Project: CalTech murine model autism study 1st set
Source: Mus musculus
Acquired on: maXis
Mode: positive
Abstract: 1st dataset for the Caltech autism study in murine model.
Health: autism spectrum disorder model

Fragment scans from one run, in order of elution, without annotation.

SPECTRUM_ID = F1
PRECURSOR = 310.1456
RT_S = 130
| m/z | relative abundance |
| ---: | ---: |
| 310.1436 | 1000 |
| 146.0246 | 470 |
| 123.0425 | 228 |
| 252.0772 | 223 |
| 308.1921 | 218 |
| 182.0491 | 193 |
| 140.0689 | 188 |
| 230.1149 | 188 |
| 234.1517 | 183 |
| 245.2239 | 183 |
| 275.0983 | 183 |
| 114.0728 | 178 |
| 182.1182 | 178 |
| 193.1257 | 178 |

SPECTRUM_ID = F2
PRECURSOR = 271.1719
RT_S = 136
| m/z | relative abundance |
| ---: | ---: |
| 191.0696 | 1000 |
| 165.0889 | 500 |
| 155.1154 | 406 |
| 192.0727 | 308 |
| 107.0508 | 304 |
| 121.0641 | 266 |
| 123.1165 | 192 |
| 193.1474 | 192 |
| 230.1936 | 182 |
| 229.1980 | 157 |
| 191.0298 | 140 |
| 97.0634 | 122 |
| 255.0811 | 119 |
| 255.7358 | 119 |

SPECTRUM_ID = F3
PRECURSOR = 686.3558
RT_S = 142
| m/z | relative abundance |
| ---: | ---: |
| 495.2958 | 1000 |
| 496.2996 | 385 |
| 466.2684 | 102 |
| 497.3022 | 71 |
| 225.0896 | 59 |
| 350.1769 | 53 |
| 478.2733 | 48 |
| 452.2577 | 43 |
| 253.0869 | 37 |
| 467.2635 | 26 |
| 210.0931 | 25 |
| 453.2701 | 25 |
| 311.0995 | 24 |
| 421.2191 | 22 |

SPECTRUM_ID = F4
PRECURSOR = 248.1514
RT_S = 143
| m/z | relative abundance |
| ---: | ---: |
| 248.1527 | 1000 |
| 225.0892 | 320 |
| 229.2019 | 222 |
| 230.2060 | 104 |
| 155.1176 | 101 |
| 226.0942 | 100 |
| 227.1488 | 67 |
| 129.1370 | 60 |
| 112.1097 | 56 |
| 239.1075 | 44 |
| 113.0718 | 43 |
| 240.1416 | 41 |
| 213.1827 | 34 |
| 210.0687 | 30 |

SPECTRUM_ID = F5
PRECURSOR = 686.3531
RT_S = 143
| m/z | relative abundance |
| ---: | ---: |
| 495.2951 | 1000 |
| 496.2946 | 317 |
| 213.1237 | 130 |
| 466.2744 | 54 |
| 422.2176 | 43 |
| 225.0882 | 39 |
| 478.2612 | 38 |
| 442.1933 | 35 |
| 468.2776 | 34 |
| 634.2260 | 32 |
| 305.1132 | 31 |
| 351.1762 | 30 |
| 467.2639 | 30 |
| 495.1304 | 29 |

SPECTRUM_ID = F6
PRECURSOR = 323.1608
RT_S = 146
| m/z | relative abundance |
| ---: | ---: |
| 124.0742 | 1000 |
| 181.0966 | 407 |
| 175.1075 | 335 |
| 120.0788 | 304 |
| 214.0781 | 236 |
| 154.0837 | 182 |
| 202.1083 | 163 |
| 178.0319 | 152 |
| 288.1265 | 141 |
| 157.1005 | 137 |
| 165.0671 | 133 |
| 115.0432 | 129 |
| 164.0676 | 129 |
| 234.0365 | 129 |

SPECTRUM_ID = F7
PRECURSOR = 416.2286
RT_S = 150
| m/z | relative abundance |
| ---: | ---: |
| 416.2267 | 1000 |
| 216.1238 | 382 |
| 123.1162 | 247 |
| 145.0527 | 112 |
| 265.1708 | 112 |
| 217.1244 | 95 |
| 381.1951 | 93 |
| 389.0916 | 90 |
| 400.1164 | 90 |
| 133.0894 | 76 |
| 397.2034 | 76 |
| 89.0577 | 73 |
| 297.0545 | 69 |
| 266.0762 | 67 |

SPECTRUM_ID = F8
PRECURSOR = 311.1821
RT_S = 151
| m/z | relative abundance |
| ---: | ---: |
| 311.1822 | 1000 |
| 309.1858 | 120 |
| 251.1330 | 101 |
| 182.1683 | 87 |
| 293.1711 | 87 |
| 130.0869 | 82 |
| 143.1124 | 80 |
| 151.1494 | 76 |
| 133.1042 | 74 |
| 287.6931 | 74 |
| 243.0719 | 72 |
| 243.0256 | 70 |
| 297.0776 | 68 |
| 167.0301 | 66 |

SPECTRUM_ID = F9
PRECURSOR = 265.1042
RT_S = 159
| m/z | relative abundance |
| ---: | ---: |
| 265.1039 | 1000 |
| 223.0263 | 120 |
| 249.1138 | 90 |
| 198.1117 | 85 |
| 240.1216 | 83 |
| 129.0707 | 77 |
| 241.1405 | 77 |
| 244.0783 | 74 |
| 167.0648 | 70 |
| 195.0302 | 70 |
| 196.0326 | 70 |
| 187.1484 | 66 |
| 216.0994 | 61 |
| 123.1151 | 57 |

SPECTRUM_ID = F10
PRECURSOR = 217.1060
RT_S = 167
| m/z | relative abundance |
| ---: | ---: |
| 217.1051 | 1000 |
| 195.0218 | 202 |
| 155.0647 | 195 |
| 173.0779 | 157 |
| 174.0811 | 157 |
| 163.0571 | 146 |
| 119.0937 | 139 |
| 150.9714 | 136 |
| 192.9759 | 118 |
| 173.0222 | 112 |
| 129.0765 | 108 |
| 174.9859 | 105 |
| 170.0805 | 98 |
| 181.1458 | 98 |

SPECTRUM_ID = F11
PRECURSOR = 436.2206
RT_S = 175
| m/z | relative abundance |
| ---: | ---: |
| 436.2220 | 1000 |
| 263.0675 | 370 |
| 434.2242 | 322 |
| 76.0441 | 256 |
| 348.1195 | 247 |
| 272.0624 | 242 |
| 420.1984 | 234 |
| 244.0901 | 189 |
| 255.1225 | 185 |
| 222.0569 | 172 |
| 380.2344 | 172 |
| 402.1892 | 159 |
| 409.1985 | 159 |
| 431.9692 | 159 |

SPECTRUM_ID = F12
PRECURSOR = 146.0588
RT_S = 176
| m/z | relative abundance |
| ---: | ---: |
| 146.0590 | 1000 |
| 118.0654 | 459 |
| 122.0245 | 127 |
| 104.0090 | 81 |
| 117.0555 | 73 |

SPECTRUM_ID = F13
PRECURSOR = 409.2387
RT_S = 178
| m/z | relative abundance |
| ---: | ---: |
| 409.2364 | 1000 |
| 86.0951 | 186 |
| 136.0609 | 129 |
| 245.1266 | 126 |
| 407.2438 | 124 |
| 203.0737 | 112 |
| 217.1318 | 102 |
| 331.1270 | 95 |
| 120.0813 | 88 |
| 107.0478 | 81 |
| 233.1571 | 81 |
| 372.2163 | 81 |
| 355.1661 | 78 |
| 279.1789 | 69 |

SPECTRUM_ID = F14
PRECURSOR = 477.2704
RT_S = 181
| m/z | relative abundance |
| ---: | ---: |
| 263.1382 | 1000 |
| 187.1434 | 627 |
| 477.2645 | 519 |
| 215.1379 | 440 |
| 357.0911 | 411 |
| 120.0824 | 369 |
| 362.2073 | 337 |
| 327.0854 | 284 |
| 264.1436 | 276 |
| 367.1233 | 211 |
| 459.1244 | 205 |
| 441.1180 | 194 |
| 193.0296 | 191 |
| 423.1069 | 176 |

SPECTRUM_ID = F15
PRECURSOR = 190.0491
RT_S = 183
| m/z | relative abundance |
| ---: | ---: |
| 190.0488 | 1000 |
| 162.0531 | 572 |
| 144.0409 | 116 |
| 164.9843 | 87 |
| 167.9800 | 64 |
| 173.0562 | 64 |
| 158.0700 | 58 |
| 158.0552 | 48 |

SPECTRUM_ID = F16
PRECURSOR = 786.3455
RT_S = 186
| m/z | relative abundance |
| ---: | ---: |
| 786.3431 | 1000 |
| 136.0761 | 563 |
| 306.1455 | 508 |
| 188.0709 | 499 |
| 290.1479 | 449 |
| 273.1242 | 446 |
| 318.1465 | 245 |
| 582.2560 | 238 |
| 205.0966 | 232 |
| 200.1401 | 220 |
| 481.2003 | 189 |
| 146.0616 | 173 |
| 257.0933 | 167 |
| 451.2075 | 167 |

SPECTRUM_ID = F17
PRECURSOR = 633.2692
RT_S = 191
| m/z | relative abundance |
| ---: | ---: |
| 281.1157 | 1000 |
| 299.1291 | 458 |
| 133.0635 | 413 |
| 317.1424 | 290 |
| 631.3091 | 271 |
| 282.1184 | 252 |
| 161.0574 | 211 |
| 283.1277 | 192 |
| 239.1054 | 155 |
| 631.2754 | 145 |
| 615.2706 | 136 |
| 395.1651 | 129 |
| 287.1013 | 126 |
| 359.1565 | 126 |

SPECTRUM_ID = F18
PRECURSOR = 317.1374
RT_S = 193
| m/z | relative abundance |
| ---: | ---: |
| 281.1189 | 1000 |
| 255.1140 | 715 |
| 301.1150 | 624 |
| 302.1002 | 479 |
| 282.1172 | 442 |
| 256.0946 | 405 |
| 134.0666 | 277 |
| 179.0711 | 231 |
| 228.1216 | 194 |
| 133.0641 | 186 |
| 227.1192 | 186 |
| 107.0502 | 169 |
| 145.0626 | 165 |
| 205.9902 | 165 |

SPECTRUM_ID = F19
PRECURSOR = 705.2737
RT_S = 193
| m/z | relative abundance |
| ---: | ---: |
| 461.1664 | 1000 |
| 443.1595 | 992 |
| 578.2133 | 907 |
| 444.1674 | 788 |
| 560.1923 | 703 |
| 579.2210 | 678 |
| 616.2239 | 474 |
| 667.2729 | 458 |
| 550.1673 | 407 |
| 462.1693 | 398 |
| 266.9734 | 381 |
| 324.0882 | 381 |
| 677.2950 | 365 |
| 687.2513 | 365 |

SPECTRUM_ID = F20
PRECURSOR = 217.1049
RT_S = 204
| m/z | relative abundance |
| ---: | ---: |
| 217.1029 | 1000 |
| 210.0497 | 150 |
| 213.1360 | 139 |
| 157.0842 | 105 |
| 182.1218 | 105 |
| 175.0758 | 92 |
| 189.1634 | 88 |
| 95.0461 | 82 |
| 155.9772 | 82 |
| 98.9730 | 75 |
| 196.0903 | 75 |
| 127.0676 | 68 |
| 141.0913 | 54 |
| 100.0761 | 48 |

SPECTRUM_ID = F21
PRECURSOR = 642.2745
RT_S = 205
| m/z | relative abundance |
| ---: | ---: |
| 136.0738 | 1000 |
| 438.1879 | 638 |
| 306.1419 | 610 |
| 420.1769 | 404 |
| 188.0687 | 331 |
| 624.2892 | 317 |
| 421.1966 | 238 |
| 392.1832 | 217 |
| 288.1360 | 214 |
| 467.2347 | 214 |
| 607.2510 | 190 |
| 469.6857 | 179 |
| 642.2830 | 172 |
| 207.0635 | 155 |

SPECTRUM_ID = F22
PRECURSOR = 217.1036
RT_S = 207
| m/z | relative abundance |
| ---: | ---: |
| 217.1026 | 1000 |
| 192.0318 | 206 |
| 173.9846 | 145 |
| 171.0838 | 137 |
| 193.0457 | 130 |
| 146.9944 | 99 |
| 150.9665 | 95 |
| 202.0550 | 95 |
| 194.9430 | 92 |
| 213.0865 | 92 |
| 84.9603 | 88 |
| 95.0032 | 88 |
| 163.0839 | 88 |
| 181.1586 | 84 |

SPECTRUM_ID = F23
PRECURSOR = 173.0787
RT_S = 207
| m/z | relative abundance |
| ---: | ---: |
| 173.0802 | 1000 |
| 149.9398 | 199 |
| 161.0824 | 199 |
| 150.9692 | 156 |
| 155.1027 | 117 |
| 135.1106 | 109 |
| 154.9695 | 105 |
| 116.0661 | 74 |
| 130.9927 | 74 |
| 153.9554 | 70 |
| 139.0137 | 66 |
| 132.9728 | 59 |
| 151.9061 | 43 |

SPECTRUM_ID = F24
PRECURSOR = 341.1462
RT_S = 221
| m/z | relative abundance |
| ---: | ---: |
| 341.1432 | 1000 |
| 217.0711 | 357 |
| 302.6682 | 130 |
| 339.1292 | 123 |
| 297.1121 | 117 |
| 189.0130 | 107 |
| 272.1176 | 107 |
| 163.0686 | 101 |
| 301.1488 | 101 |
| 283.2481 | 97 |
| 310.1444 | 97 |
| 231.0284 | 94 |
| 279.1552 | 88 |
| 330.6592 | 88 |

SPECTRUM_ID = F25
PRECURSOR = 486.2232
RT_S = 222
| m/z | relative abundance |
| ---: | ---: |
| 349.1399 | 1000 |
| 345.1453 | 539 |
| 486.2255 | 461 |
| 138.0927 | 425 |
| 350.1404 | 419 |
| 484.3106 | 254 |
| 182.0820 | 219 |
| 156.0782 | 213 |
| 289.1278 | 207 |
| 168.0615 | 201 |
| 187.1116 | 192 |
| 331.1266 | 189 |
| 147.1169 | 165 |
| 133.0910 | 162 |

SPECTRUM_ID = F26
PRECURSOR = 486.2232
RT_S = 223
| m/z | relative abundance |
| ---: | ---: |
| 349.1381 | 1000 |
| 484.2992 | 926 |
| 345.1423 | 636 |
| 138.0891 | 290 |
| 483.7265 | 263 |
| 484.2356 | 263 |
| 273.1240 | 230 |
| 413.3080 | 207 |
| 407.2518 | 203 |
| 292.2278 | 198 |
| 465.3442 | 198 |
| 84.0457 | 194 |
| 350.1424 | 194 |
| 156.0823 | 180 |

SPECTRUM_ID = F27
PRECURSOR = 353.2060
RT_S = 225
| m/z | relative abundance |
| ---: | ---: |
| 182.0803 | 1000 |
| 164.0700 | 861 |
| 136.0761 | 209 |
| 183.0828 | 102 |
| 165.0728 | 87 |
| 124.0762 | 87 |
| 351.2081 | 50 |
| 137.0787 | 43 |
| 182.0392 | 39 |
| 315.1934 | 31 |
| 126.0896 | 26 |
| 297.1776 | 23 |
| 121.0557 | 23 |
| 245.1256 | 23 |

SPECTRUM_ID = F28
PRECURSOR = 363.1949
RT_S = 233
| m/z | relative abundance |
| ---: | ---: |
| 233.1291 | 1000 |
| 156.1001 | 442 |
| 197.1261 | 253 |
| 259.0661 | 230 |
| 345.1867 | 203 |
| 210.1348 | 198 |
| 207.1083 | 189 |
| 261.1234 | 189 |
| 343.0881 | 189 |
| 346.1642 | 189 |
| 102.0325 | 175 |
| 172.9502 | 166 |
| 147.1172 | 152 |
| 325.0466 | 147 |

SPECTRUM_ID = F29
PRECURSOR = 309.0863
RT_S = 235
| m/z | relative abundance |
| ---: | ---: |
| 309.0880 | 1000 |
| 292.1065 | 275 |
| 119.0859 | 256 |
| 229.0977 | 256 |
| 281.0891 | 242 |
| 107.0863 | 203 |
| 280.1268 | 203 |
| 274.0944 | 198 |
| 138.0558 | 193 |
| 206.0833 | 188 |
| 264.0931 | 188 |
| 299.0715 | 184 |
| 192.0694 | 179 |
| 263.0771 | 179 |

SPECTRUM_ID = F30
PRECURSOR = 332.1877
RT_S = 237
| m/z | relative abundance |
| ---: | ---: |
| 332.1902 | 1000 |
| 219.1368 | 369 |
| 149.0616 | 309 |
| 294.0916 | 265 |
| 97.0633 | 249 |
| 191.1304 | 237 |
| 220.1518 | 221 |
| 315.1591 | 217 |
| 240.1002 | 189 |
| 255.1508 | 189 |
| 313.2156 | 173 |
| 123.0760 | 165 |
| 151.0850 | 165 |
| 167.0693 | 153 |

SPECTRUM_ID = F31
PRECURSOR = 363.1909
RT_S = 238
| m/z | relative abundance |
| ---: | ---: |
| 238.1077 | 1000 |
| 150.0556 | 276 |
| 239.1112 | 176 |
| 192.0661 | 107 |
| 166.0869 | 98 |
| 319.1652 | 93 |
| 148.0755 | 76 |
| 164.0666 | 74 |
| 136.0745 | 61 |
| 291.1695 | 61 |
| 231.1485 | 51 |
| 273.1565 | 38 |
| 122.0598 | 33 |
| 229.1352 | 33 |

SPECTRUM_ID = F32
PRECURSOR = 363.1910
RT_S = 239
| m/z | relative abundance |
| ---: | ---: |
| 238.1061 | 1000 |
| 150.0549 | 308 |
| 164.0708 | 173 |
| 192.0625 | 169 |
| 239.1121 | 158 |
| 148.0763 | 87 |
| 178.0875 | 68 |
| 122.0577 | 66 |
| 165.0739 | 60 |
| 319.1645 | 60 |
| 291.1733 | 53 |
| 166.0870 | 41 |
| 273.1407 | 41 |
| 123.0427 | 35 |

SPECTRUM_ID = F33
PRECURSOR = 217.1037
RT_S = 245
| m/z | relative abundance |
| ---: | ---: |
| 217.1032 | 1000 |
| 195.0523 | 245 |
| 204.9743 | 166 |
| 157.0726 | 157 |
| 170.9861 | 131 |
| 192.9783 | 131 |
| 106.0042 | 109 |
| 107.0487 | 109 |
| 174.9972 | 109 |
| 176.9899 | 109 |
| 153.0185 | 96 |
| 151.9377 | 92 |
| 191.9946 | 83 |
| 197.8477 | 65 |

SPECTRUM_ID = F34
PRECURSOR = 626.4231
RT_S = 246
| m/z | relative abundance |
| ---: | ---: |
| 626.4238 | 1000 |
| 513.3423 | 147 |
| 216.1334 | 101 |
| 227.1712 | 74 |
| 623.0243 | 69 |
| 115.0853 | 60 |
| 185.1285 | 52 |
| 198.1216 | 49 |
| 228.1682 | 45 |
| 299.2169 | 45 |
| 311.2074 | 44 |
| 166.0886 | 42 |
| 624.2932 | 41 |
| 199.1556 | 36 |

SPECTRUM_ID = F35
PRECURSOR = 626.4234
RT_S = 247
| m/z | relative abundance |
| ---: | ---: |
| 626.4213 | 1000 |
| 227.1739 | 245 |
| 514.3322 | 108 |
| 287.1770 | 96 |
| 298.2209 | 96 |
| 157.1316 | 94 |
| 383.2881 | 89 |
| 512.3489 | 89 |
| 185.1277 | 81 |
| 242.1528 | 81 |
| 187.1385 | 79 |
| 210.1656 | 79 |
| 213.1288 | 79 |
| 623.0364 | 79 |

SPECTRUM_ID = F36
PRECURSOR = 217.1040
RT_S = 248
| m/z | relative abundance |
| ---: | ---: |
| 217.1048 | 1000 |
| 155.9743 | 140 |
| 135.0782 | 132 |
| 123.0792 | 118 |
| 131.0771 | 101 |
| 150.9706 | 96 |
| 193.9845 | 96 |
| 167.0123 | 92 |
| 158.9940 | 79 |
| 178.0495 | 79 |
| 186.0950 | 53 |

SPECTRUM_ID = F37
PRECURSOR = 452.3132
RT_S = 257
| m/z | relative abundance |
| ---: | ---: |
| 452.3128 | 1000 |
| 110.0688 | 175 |
| 417.2929 | 148 |
| 450.3243 | 133 |
| 289.2133 | 128 |
| 250.1213 | 118 |
| 343.0973 | 118 |
| 271.2050 | 113 |
| 299.2339 | 113 |
| 144.1039 | 105 |
| 255.1690 | 103 |
| 339.2428 | 100 |
| 416.2008 | 98 |
| 111.9603 | 95 |

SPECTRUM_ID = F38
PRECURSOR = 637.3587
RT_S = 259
| m/z | relative abundance |
| ---: | ---: |
| 387.1895 | 1000 |
| 466.2349 | 697 |
| 591.3171 | 637 |
| 299.1404 | 421 |
| 513.2834 | 361 |
| 635.3446 | 303 |
| 637.3578 | 267 |
| 589.3012 | 226 |
| 388.1897 | 213 |
| 464.2192 | 192 |
| 590.3039 | 184 |
| 592.3160 | 178 |
| 359.1601 | 168 |
| 465.2202 | 154 |

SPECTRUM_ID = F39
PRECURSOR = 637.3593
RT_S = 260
| m/z | relative abundance |
| ---: | ---: |
| 387.1907 | 1000 |
| 466.2351 | 886 |
| 637.3617 | 442 |
| 589.3047 | 402 |
| 591.3125 | 380 |
| 299.1405 | 355 |
| 635.3383 | 293 |
| 635.3603 | 287 |
| 513.2836 | 284 |
| 464.2195 | 253 |
| 388.1906 | 221 |
| 512.2874 | 173 |
| 467.2351 | 161 |
| 510.2642 | 150 |

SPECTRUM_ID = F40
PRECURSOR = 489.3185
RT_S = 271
| m/z | relative abundance |
| ---: | ---: |
| 489.3155 | 1000 |
| 471.3089 | 256 |
| 487.3040 | 233 |
| 370.2458 | 227 |
| 453.2918 | 207 |
| 211.1422 | 205 |
| 173.1314 | 188 |
| 391.3057 | 188 |
| 93.0695 | 179 |
| 157.0924 | 173 |
| 371.2562 | 170 |
| 487.2311 | 159 |
| 435.2847 | 156 |
| 215.1446 | 145 |

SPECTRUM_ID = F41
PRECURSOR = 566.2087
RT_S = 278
| m/z | relative abundance |
| ---: | ---: |
| 543.1929 | 1000 |
| 445.2268 | 489 |
| 544.1933 | 292 |
| 446.2322 | 255 |
| 427.2171 | 252 |
| 463.2353 | 239 |
| 525.1829 | 161 |
| 545.1903 | 102 |
| 428.2213 | 78 |
| 371.2555 | 78 |
| 409.2012 | 71 |
| 464.2348 | 51 |
| 526.1923 | 45 |
| 551.2625 | 40 |

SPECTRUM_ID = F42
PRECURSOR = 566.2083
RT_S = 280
| m/z | relative abundance |
| ---: | ---: |
| 543.1925 | 1000 |
| 445.2233 | 993 |
| 427.2170 | 378 |
| 525.1826 | 298 |
| 463.2301 | 270 |
| 544.1895 | 228 |
| 409.2038 | 143 |
| 371.2580 | 139 |
| 428.2092 | 132 |
| 372.2618 | 123 |
| 355.2697 | 114 |
| 526.1857 | 90 |
| 159.1153 | 89 |
| 415.1693 | 87 |

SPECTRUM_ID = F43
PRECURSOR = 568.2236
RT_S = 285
| m/z | relative abundance |
| ---: | ---: |
| 545.2087 | 1000 |
| 527.1980 | 633 |
| 411.2198 | 510 |
| 447.2378 | 344 |
| 429.2324 | 333 |
| 393.2060 | 224 |
| 546.2147 | 220 |
| 528.2000 | 155 |
| 412.2220 | 152 |
| 509.1855 | 139 |
| 465.2542 | 114 |
| 491.1836 | 90 |
| 448.2446 | 74 |
| 430.2341 | 60 |

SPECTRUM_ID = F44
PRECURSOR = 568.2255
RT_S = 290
| m/z | relative abundance |
| ---: | ---: |
| 545.2051 | 1000 |
| 527.2001 | 653 |
| 411.2217 | 521 |
| 429.2258 | 415 |
| 447.2404 | 405 |
| 546.2152 | 278 |
| 355.2575 | 226 |
| 412.2242 | 195 |
| 465.2476 | 185 |
| 528.2041 | 179 |
| 393.2106 | 154 |
| 430.2434 | 146 |
| 487.3018 | 145 |
| 469.2906 | 112 |

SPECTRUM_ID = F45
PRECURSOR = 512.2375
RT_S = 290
| m/z | relative abundance |
| ---: | ---: |
| 413.2659 | 1000 |
| 414.2690 | 242 |
| 397.3054 | 126 |
| 431.2788 | 119 |
| 339.2727 | 32 |
| 395.2495 | 32 |
| 413.2117 | 28 |
| 398.3206 | 26 |
| 173.1398 | 25 |
| 159.1152 | 24 |
| 411.2160 | 23 |

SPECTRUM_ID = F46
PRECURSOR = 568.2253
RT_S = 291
| m/z | relative abundance |
| ---: | ---: |
| 545.2068 | 1000 |
| 393.2080 | 575 |
| 527.1949 | 419 |
| 447.2426 | 387 |
| 429.2270 | 333 |
| 411.2203 | 304 |
| 469.2881 | 252 |
| 412.2223 | 231 |
| 546.2106 | 144 |
| 528.2059 | 137 |
| 565.2602 | 121 |
| 430.2235 | 115 |
| 547.2135 | 115 |
| 448.2325 | 112 |

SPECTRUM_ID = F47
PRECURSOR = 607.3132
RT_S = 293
| m/z | relative abundance |
| ---: | ---: |
| 166.0853 | 1000 |
| 607.3174 | 606 |
| 291.1666 | 584 |
| 148.0765 | 525 |
| 589.2991 | 447 |
| 480.2108 | 310 |
| 464.2162 | 299 |
| 465.2289 | 193 |
| 587.2901 | 188 |
| 346.1910 | 185 |
| 292.1736 | 184 |
| 273.1599 | 182 |
| 482.2263 | 153 |
| 299.1359 | 129 |

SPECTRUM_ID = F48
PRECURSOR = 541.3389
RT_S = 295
| m/z | relative abundance |
| ---: | ---: |
| 373.2744 | 1000 |
| 355.2581 | 390 |
| 510.0082 | 262 |
| 457.3114 | 259 |
| 539.3013 | 216 |
| 507.4962 | 210 |
| 337.2519 | 204 |
| 161.1303 | 198 |
| 498.5000 | 195 |
| 459.3459 | 192 |
| 523.3384 | 189 |
| 160.1194 | 186 |
| 255.2117 | 174 |
| 522.3056 | 171 |

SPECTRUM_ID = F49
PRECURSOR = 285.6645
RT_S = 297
| m/z | relative abundance |
| ---: | ---: |
| 224.1239 | 1000 |
| 233.1303 | 755 |
| 215.1171 | 663 |
| 242.1353 | 605 |
| 251.1420 | 520 |
| 272.1542 | 498 |
| 206.1128 | 480 |
| 260.1456 | 438 |
| 283.1607 | 395 |
| 185.0825 | 170 |
| 254.1480 | 165 |
| 263.1460 | 162 |
| 217.0723 | 160 |
| 186.0906 | 140 |

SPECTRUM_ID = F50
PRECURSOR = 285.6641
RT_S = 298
| m/z | relative abundance |
| ---: | ---: |
| 224.1250 | 1000 |
| 233.1291 | 692 |
| 260.1460 | 381 |
| 215.1188 | 346 |
| 251.1403 | 213 |
| 242.1338 | 172 |
| 272.1499 | 150 |
| 274.1595 | 134 |
| 254.1463 | 113 |
| 215.0605 | 101 |
| 245.1378 | 100 |
| 135.1173 | 97 |
| 263.1494 | 95 |
| 121.1015 | 94 |

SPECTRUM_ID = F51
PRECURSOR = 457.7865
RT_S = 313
| m/z | relative abundance |
| ---: | ---: |
| 341.2498 | 1000 |
| 359.2664 | 604 |
| 357.2787 | 369 |
| 427.2386 | 325 |
| 342.2490 | 278 |
| 187.1116 | 263 |
| 201.1618 | 247 |
| 418.7446 | 235 |
| 158.1073 | 231 |
| 247.1396 | 216 |
| 400.2376 | 216 |
| 177.1667 | 212 |
| 323.2391 | 204 |
| 360.2639 | 200 |

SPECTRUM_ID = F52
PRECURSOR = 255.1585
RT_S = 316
| m/z | relative abundance |
| ---: | ---: |
| 195.1363 | 1000 |
| 255.1600 | 898 |
| 196.1384 | 152 |
| 136.0829 | 80 |
| 125.0991 | 74 |
| 123.0798 | 69 |
| 153.9802 | 69 |
| 212.2385 | 69 |
| 133.0997 | 65 |
| 177.1125 | 61 |
| 132.0317 | 59 |
| 242.1323 | 59 |
| 151.1510 | 52 |
| 230.1928 | 52 |

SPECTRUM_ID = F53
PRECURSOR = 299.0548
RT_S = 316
| m/z | relative abundance |
| ---: | ---: |
| 299.0543 | 1000 |
| 95.0838 | 191 |
| 243.0663 | 110 |
| 213.0557 | 98 |
| 81.0722 | 91 |
| 250.1385 | 91 |
| 198.1395 | 84 |
| 265.0401 | 82 |
| 107.0779 | 75 |
| 287.0685 | 72 |
| 297.1215 | 72 |
| 159.1087 | 70 |
| 283.2089 | 70 |
| 241.1028 | 65 |

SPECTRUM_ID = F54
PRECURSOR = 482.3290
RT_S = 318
| m/z | relative abundance |
| ---: | ---: |
| 428.2943 | 1000 |
| 337.2546 | 347 |
| 482.3252 | 283 |
| 213.1632 | 193 |
| 446.3022 | 186 |
| 480.3111 | 156 |
| 383.2460 | 117 |
| 227.1800 | 109 |
| 464.3239 | 100 |
| 75.0248 | 97 |
| 447.3160 | 85 |
| 305.2231 | 84 |
| 338.2515 | 81 |
| 418.2582 | 81 |

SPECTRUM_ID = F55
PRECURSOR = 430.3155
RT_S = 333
| m/z | relative abundance |
| ---: | ---: |
| 430.3166 | 1000 |
| 119.0840 | 181 |
| 428.2039 | 154 |
| 197.1313 | 130 |
| 237.1624 | 117 |
| 413.3024 | 112 |
| 287.2239 | 101 |
| 364.2671 | 98 |
| 107.0886 | 96 |
| 257.1324 | 96 |
| 85.0256 | 90 |
| 271.3088 | 90 |
| 336.8957 | 90 |
| 101.0624 | 88 |

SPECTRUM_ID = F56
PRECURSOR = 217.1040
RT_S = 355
| m/z | relative abundance |
| ---: | ---: |
| 217.1033 | 1000 |
| 191.9956 | 104 |
| 158.0102 | 100 |
| 200.1125 | 93 |
| 210.9706 | 90 |
| 150.9753 | 86 |
| 142.9444 | 62 |
| 198.0416 | 59 |

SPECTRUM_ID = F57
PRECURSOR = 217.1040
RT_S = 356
| m/z | relative abundance |
| ---: | ---: |
| 217.1075 | 1000 |
| 152.9960 | 186 |
| 197.1216 | 177 |
| 148.0868 | 147 |
| 167.0658 | 142 |
| 207.1031 | 132 |
| 81.0714 | 127 |
| 133.9259 | 113 |
| 84.0810 | 108 |
| 139.0744 | 93 |
| 201.1235 | 93 |
| 155.9737 | 88 |
| 189.0765 | 54 |

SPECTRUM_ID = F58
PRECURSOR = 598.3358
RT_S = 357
| m/z | relative abundance |
| ---: | ---: |
| 208.0600 | 1000 |
| 162.0539 | 757 |
| 190.0495 | 280 |
| 209.0609 | 103 |
| 596.2817 | 97 |
| 163.0590 | 81 |
| 146.0576 | 75 |
| 598.3370 | 73 |
| 144.0399 | 51 |
| 575.2953 | 51 |
| 457.2581 | 47 |
| 210.0635 | 37 |
| 121.1043 | 32 |
| 565.3076 | 32 |

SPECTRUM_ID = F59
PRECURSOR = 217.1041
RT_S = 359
| m/z | relative abundance |
| ---: | ---: |
| 217.1053 | 1000 |
| 184.0910 | 154 |
| 129.0700 | 146 |
| 155.9715 | 96 |
| 106.0619 | 92 |
| 133.9337 | 62 |

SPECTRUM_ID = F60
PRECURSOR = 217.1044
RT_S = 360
| m/z | relative abundance |
| ---: | ---: |
| 217.1034 | 1000 |
| 202.1219 | 139 |
| 174.9645 | 124 |
| 155.9724 | 100 |
| 201.1482 | 93 |
| 177.0914 | 89 |
| 214.0821 | 89 |
| 207.1115 | 81 |
| 150.9710 | 46 |

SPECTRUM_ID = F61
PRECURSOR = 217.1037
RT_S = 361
| m/z | relative abundance |
| ---: | ---: |
| 217.1056 | 1000 |
| 173.9830 | 215 |
| 115.9590 | 107 |
| 95.0871 | 94 |
| 177.9619 | 94 |
| 116.9847 | 85 |
| 215.0960 | 81 |
| 151.9419 | 72 |
| 158.0121 | 72 |
| 193.0380 | 68 |

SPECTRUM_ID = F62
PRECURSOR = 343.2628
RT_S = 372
| m/z | relative abundance |
| ---: | ---: |
| 343.2646 | 1000 |
| 107.0834 | 168 |
| 233.1550 | 154 |
| 147.1169 | 146 |
| 326.2608 | 139 |
| 95.0880 | 127 |
| 109.1027 | 127 |
| 163.1495 | 123 |
| 221.1551 | 123 |
| 341.1926 | 121 |
| 123.1144 | 114 |
| 290.1662 | 110 |
| 307.2478 | 110 |
| 325.2473 | 108 |

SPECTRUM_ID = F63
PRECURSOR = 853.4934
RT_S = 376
| m/z | relative abundance |
| ---: | ---: |
| 247.0794 | 1000 |
| 807.9948 | 395 |
| 127.0383 | 356 |
| 457.3723 | 299 |
| 439.3516 | 223 |
| 169.0476 | 213 |
| 809.0049 | 157 |
| 97.0271 | 151 |
| 316.2863 | 145 |
| 189.1630 | 133 |
| 248.0821 | 133 |
| 440.3630 | 132 |
| 109.0245 | 126 |
| 475.3775 | 121 |

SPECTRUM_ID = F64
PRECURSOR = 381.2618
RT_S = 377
| m/z | relative abundance |
| ---: | ---: |
| 381.2583 | 1000 |
| 130.0854 | 129 |
| 379.2215 | 111 |
| 364.2913 | 89 |
| 189.1738 | 80 |
| 277.2112 | 80 |
| 99.0798 | 78 |
| 175.1494 | 71 |
| 321.7308 | 71 |
| 347.3195 | 71 |
| 159.1185 | 68 |
| 147.1168 | 66 |
| 239.0868 | 66 |
| 371.1710 | 66 |

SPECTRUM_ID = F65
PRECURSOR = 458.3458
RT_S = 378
| m/z | relative abundance |
| ---: | ---: |
| 458.3466 | 1000 |
| 85.0298 | 112 |
| 315.2448 | 107 |
| 137.1294 | 101 |
| 163.1497 | 85 |
| 191.1752 | 85 |
| 443.3423 | 85 |
| 175.1500 | 74 |
| 455.3114 | 74 |
| 177.1628 | 70 |
| 437.2832 | 70 |
| 411.2897 | 69 |
| 252.1393 | 67 |
| 316.2642 | 67 |

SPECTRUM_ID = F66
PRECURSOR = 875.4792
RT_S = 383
| m/z | relative abundance |
| ---: | ---: |
| 875.4774 | 1000 |
| 401.1075 | 72 |
| 247.0813 | 57 |
| 229.0701 | 51 |
| 419.1152 | 48 |
| 813.3535 | 45 |
| 872.4783 | 42 |
| 127.0383 | 39 |
| 283.2572 | 39 |
| 858.5192 | 37 |
| 872.5438 | 37 |
| 188.0608 | 36 |
| 283.0919 | 36 |
| 640.7248 | 33 |

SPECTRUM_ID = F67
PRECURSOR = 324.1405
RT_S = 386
| m/z | relative abundance |
| ---: | ---: |
| 324.1379 | 1000 |
| 155.0293 | 696 |
| 277.1389 | 448 |
| 115.0396 | 432 |
| 223.1167 | 128 |
| 315.1517 | 125 |
| 79.0504 | 117 |
| 280.2789 | 117 |
| 102.0276 | 109 |
| 81.0636 | 105 |
| 115.0777 | 105 |
| 214.0623 | 101 |
| 255.1278 | 93 |
| 147.0763 | 89 |

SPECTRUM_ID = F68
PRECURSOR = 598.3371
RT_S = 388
| m/z | relative abundance |
| ---: | ---: |
| 208.0596 | 1000 |
| 162.0547 | 611 |
| 355.2631 | 261 |
| 190.0487 | 180 |
| 209.0639 | 132 |
| 163.0560 | 95 |
| 598.3336 | 78 |
| 356.2603 | 69 |
| 575.3188 | 48 |
| 580.3269 | 46 |
| 562.3153 | 42 |
| 273.1852 | 37 |
| 254.2012 | 29 |
| 549.3102 | 29 |

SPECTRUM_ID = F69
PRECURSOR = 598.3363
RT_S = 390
| m/z | relative abundance |
| ---: | ---: |
| 208.0584 | 1000 |
| 162.0548 | 506 |
| 355.2637 | 428 |
| 190.0478 | 195 |
| 209.0639 | 170 |
| 598.3300 | 156 |
| 199.1490 | 95 |
| 161.1308 | 64 |
| 167.1102 | 60 |
| 282.1990 | 54 |
| 335.2224 | 54 |
| 595.1137 | 54 |
| 286.2729 | 53 |
| 336.2518 | 53 |

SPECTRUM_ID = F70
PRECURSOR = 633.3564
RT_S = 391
| m/z | relative abundance |
| ---: | ---: |
| 633.3615 | 1000 |
| 81.0695 | 87 |
| 144.0979 | 82 |
| 630.4732 | 76 |
| 351.2097 | 72 |
| 411.3339 | 72 |
| 322.2846 | 71 |
| 166.8749 | 67 |
| 86.0351 | 64 |
| 420.2928 | 61 |
| 611.2459 | 61 |
| 379.0965 | 59 |
| 590.5771 | 59 |
| 630.9883 | 59 |

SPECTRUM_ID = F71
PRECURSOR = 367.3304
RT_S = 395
| m/z | relative abundance |
| ---: | ---: |
| 367.3331 | 1000 |
| 350.3009 | 679 |
| 85.0262 | 164 |
| 365.2039 | 164 |
| 332.2975 | 132 |
| 365.1485 | 130 |
| 351.3199 | 115 |
| 308.2186 | 88 |
| 336.2297 | 86 |
| 350.4146 | 86 |
| 201.1639 | 81 |
| 190.9566 | 74 |
| 351.2636 | 71 |
| 351.1420 | 69 |

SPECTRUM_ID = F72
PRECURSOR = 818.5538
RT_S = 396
| m/z | relative abundance |
| ---: | ---: |
| 426.2613 | 1000 |
| 285.2400 | 476 |
| 427.2672 | 260 |
| 286.2471 | 97 |
| 254.2478 | 69 |
| 408.2505 | 69 |
| 428.2623 | 65 |
| 815.3687 | 50 |
| 319.3085 | 48 |
| 318.3026 | 45 |
| 409.2571 | 43 |
| 357.2874 | 41 |
| 86.0989 | 32 |
| 234.9958 | 31 |

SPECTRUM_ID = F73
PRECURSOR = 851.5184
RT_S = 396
| m/z | relative abundance |
| ---: | ---: |
| 426.2586 | 1000 |
| 808.0063 | 637 |
| 285.2404 | 422 |
| 318.3003 | 418 |
| 443.3457 | 238 |
| 427.2695 | 196 |
| 319.3001 | 194 |
| 177.1629 | 157 |
| 357.2802 | 130 |
| 809.0121 | 108 |
| 393.2598 | 98 |
| 425.3335 | 89 |
| 286.2466 | 79 |
| 675.9678 | 79 |

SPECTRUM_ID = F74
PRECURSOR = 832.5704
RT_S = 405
| m/z | relative abundance |
| ---: | ---: |
| 299.2577 | 1000 |
| 440.2767 | 541 |
| 300.2615 | 131 |
| 441.2790 | 119 |
| 301.2630 | 25 |
| 243.2341 | 24 |
| 268.2643 | 20 |

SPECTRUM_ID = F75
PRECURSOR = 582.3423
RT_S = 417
| m/z | relative abundance |
| ---: | ---: |
| 192.0649 | 1000 |
| 146.0593 | 676 |
| 355.2614 | 460 |
| 174.0538 | 300 |
| 193.0702 | 171 |
| 356.2641 | 105 |
| 373.2753 | 56 |
| 319.2399 | 46 |
| 145.0598 | 40 |
| 564.3177 | 38 |
| 245.1489 | 38 |
| 185.1295 | 36 |
| 582.3475 | 36 |
| 534.3141 | 34 |

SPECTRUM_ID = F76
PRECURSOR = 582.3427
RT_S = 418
| m/z | relative abundance |
| ---: | ---: |
| 192.0655 | 1000 |
| 146.0598 | 424 |
| 355.2611 | 422 |
| 174.0548 | 229 |
| 356.2686 | 122 |
| 147.0616 | 102 |
| 564.3314 | 76 |
| 193.0680 | 67 |
| 145.0989 | 51 |
| 128.0483 | 45 |
| 561.3107 | 45 |
| 175.0582 | 40 |
| 183.1115 | 37 |
| 213.1598 | 36 |

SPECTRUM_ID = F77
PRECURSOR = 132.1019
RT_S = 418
| m/z | relative abundance |
| ---: | ---: |
| 132.0987 | 1000 |
| 86.0955 | 490 |
| 114.0537 | 158 |
| 89.0393 | 114 |
| 87.0992 | 104 |

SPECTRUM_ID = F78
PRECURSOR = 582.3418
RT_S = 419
| m/z | relative abundance |
| ---: | ---: |
| 192.0644 | 1000 |
| 146.0583 | 532 |
| 355.2616 | 471 |
| 174.0540 | 250 |
| 193.0692 | 132 |
| 564.3279 | 69 |
| 356.2662 | 67 |
| 199.1457 | 47 |
| 175.0561 | 43 |
| 147.0635 | 40 |
| 337.2556 | 39 |
| 247.1678 | 37 |
| 81.0700 | 36 |
| 245.1502 | 36 |

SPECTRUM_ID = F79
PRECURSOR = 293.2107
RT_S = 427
| m/z | relative abundance |
| ---: | ---: |
| 293.2122 | 1000 |
| 199.0738 | 80 |
| 283.7128 | 80 |
| 124.9992 | 71 |
| 128.0328 | 69 |
| 203.1037 | 69 |
| 237.1508 | 64 |
| 109.0999 | 58 |
| 170.0779 | 55 |
| 163.1234 | 53 |
| 112.0446 | 51 |
| 189.0444 | 49 |
| 250.1408 | 49 |
| 207.1727 | 46 |

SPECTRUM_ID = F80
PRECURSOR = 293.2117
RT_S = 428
| m/z | relative abundance |
| ---: | ---: |
| 293.2134 | 1000 |
| 249.1903 | 222 |
| 283.7061 | 179 |
| 261.1679 | 163 |
| 116.0012 | 125 |
| 130.0644 | 125 |
| 172.1456 | 121 |
| 291.2061 | 121 |
| 135.0784 | 117 |
| 241.0293 | 113 |
| 242.1265 | 113 |
| 117.9926 | 97 |
| 241.1772 | 97 |
| 281.1164 | 93 |

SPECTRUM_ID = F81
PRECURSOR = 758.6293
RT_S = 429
| m/z | relative abundance |
| ---: | ---: |
| 302.3033 | 1000 |
| 284.2961 | 309 |
| 303.3058 | 194 |
| 285.2977 | 58 |
| 304.3098 | 38 |
| 266.2827 | 36 |
| 254.2852 | 34 |
| 391.2533 | 33 |
| 756.4730 | 28 |
| 302.2451 | 21 |
| 282.2788 | 20 |

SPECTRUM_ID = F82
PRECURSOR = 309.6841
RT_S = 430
| m/z | relative abundance |
| ---: | ---: |
| 298.1747 | 1000 |
| 287.1714 | 427 |
| 298.6742 | 360 |
| 307.6786 | 326 |
| 274.0977 | 296 |
| 249.1536 | 277 |
| 296.6768 | 251 |
| 299.1777 | 232 |
| 307.1571 | 225 |
| 293.2238 | 210 |
| 129.0674 | 206 |
| 240.1620 | 195 |
| 226.1346 | 187 |
| 257.1464 | 161 |

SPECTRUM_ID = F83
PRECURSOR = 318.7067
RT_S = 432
| m/z | relative abundance |
| ---: | ---: |
| 307.7014 | 1000 |
| 307.2020 | 441 |
| 316.2017 | 238 |
| 121.0996 | 219 |
| 296.1955 | 150 |
| 254.9679 | 137 |
| 163.1515 | 128 |
| 315.2800 | 122 |
| 119.0208 | 119 |
| 300.8483 | 116 |
| 300.3063 | 112 |
| 184.1311 | 103 |
| 197.0534 | 103 |
| 316.7108 | 103 |

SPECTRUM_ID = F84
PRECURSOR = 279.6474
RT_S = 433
| m/z | relative abundance |
| ---: | ---: |
| 184.0715 | 1000 |
| 271.1408 | 504 |
| 240.0967 | 492 |
| 104.1056 | 451 |
| 136.9310 | 358 |
| 216.9780 | 321 |
| 198.9646 | 228 |
| 258.0439 | 219 |
| 192.9589 | 195 |
| 228.9801 | 179 |
| 210.9671 | 175 |
| 215.9892 | 175 |
| 185.0775 | 167 |
| 149.0404 | 163 |

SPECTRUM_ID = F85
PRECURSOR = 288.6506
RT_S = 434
| m/z | relative abundance |
| ---: | ---: |
| 240.0979 | 1000 |
| 256.0031 | 577 |
| 184.0705 | 542 |
| 95.0864 | 537 |
| 232.9500 | 371 |
| 93.0688 | 306 |
| 270.9707 | 249 |
| 252.9515 | 231 |
| 274.0305 | 197 |
| 214.9417 | 188 |
| 275.0141 | 170 |
| 81.0685 | 162 |
| 86.0973 | 157 |
| 164.0188 | 153 |

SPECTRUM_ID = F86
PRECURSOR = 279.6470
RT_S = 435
| m/z | relative abundance |
| ---: | ---: |
| 184.0766 | 1000 |
| 180.9601 | 966 |
| 137.0581 | 750 |
| 104.1077 | 739 |
| 240.0305 | 432 |
| 105.9715 | 375 |
| 124.0825 | 375 |
| 136.9363 | 375 |
| 208.0934 | 375 |
| 263.2362 | 375 |
| 112.0479 | 364 |
| 185.0761 | 364 |
| 172.9510 | 341 |
| 210.9641 | 341 |

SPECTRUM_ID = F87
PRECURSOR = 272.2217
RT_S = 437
| m/z | relative abundance |
| ---: | ---: |
| 272.2255 | 1000 |
| 90.0537 | 660 |
| 213.0551 | 223 |
| 213.9647 | 151 |
| 270.2761 | 146 |
| 217.1884 | 141 |
| 219.1686 | 136 |
| 85.1003 | 131 |
| 141.1263 | 131 |
| 172.9595 | 117 |
| 230.0085 | 102 |
| 215.9899 | 97 |
| 147.0773 | 92 |

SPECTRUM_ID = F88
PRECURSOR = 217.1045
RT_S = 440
| m/z | relative abundance |
| ---: | ---: |
| 217.1053 | 1000 |
| 188.0878 | 89 |
| 191.1051 | 89 |
| 75.0455 | 86 |
| 169.9506 | 80 |
| 184.0894 | 80 |
| 173.9605 | 70 |
| 152.0766 | 57 |
| 122.1048 | 51 |

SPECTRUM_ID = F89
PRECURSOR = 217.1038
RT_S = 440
| m/z | relative abundance |
| ---: | ---: |
| 217.1066 | 1000 |
| 192.9714 | 133 |
| 184.1004 | 129 |
| 204.0574 | 118 |
| 158.0571 | 110 |
| 194.2408 | 110 |
| 193.0963 | 99 |
| 95.0833 | 80 |
| 169.9893 | 72 |
| 134.9437 | 42 |

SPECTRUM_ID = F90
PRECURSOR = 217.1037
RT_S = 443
| m/z | relative abundance |
| ---: | ---: |
| 217.1049 | 1000 |
| 98.9803 | 140 |
| 175.1289 | 140 |
| 212.9810 | 113 |
| 151.9379 | 106 |
| 138.0991 | 102 |
| 184.0952 | 102 |
| 145.9988 | 91 |
| 193.0068 | 91 |
| 89.0672 | 45 |

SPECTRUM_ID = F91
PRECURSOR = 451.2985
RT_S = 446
| m/z | relative abundance |
| ---: | ---: |
| 313.2732 | 1000 |
| 436.2810 | 166 |
| 282.2788 | 146 |
| 314.2776 | 109 |
| 393.2402 | 53 |
| 155.0092 | 45 |
| 179.0468 | 32 |
| 216.0619 | 24 |
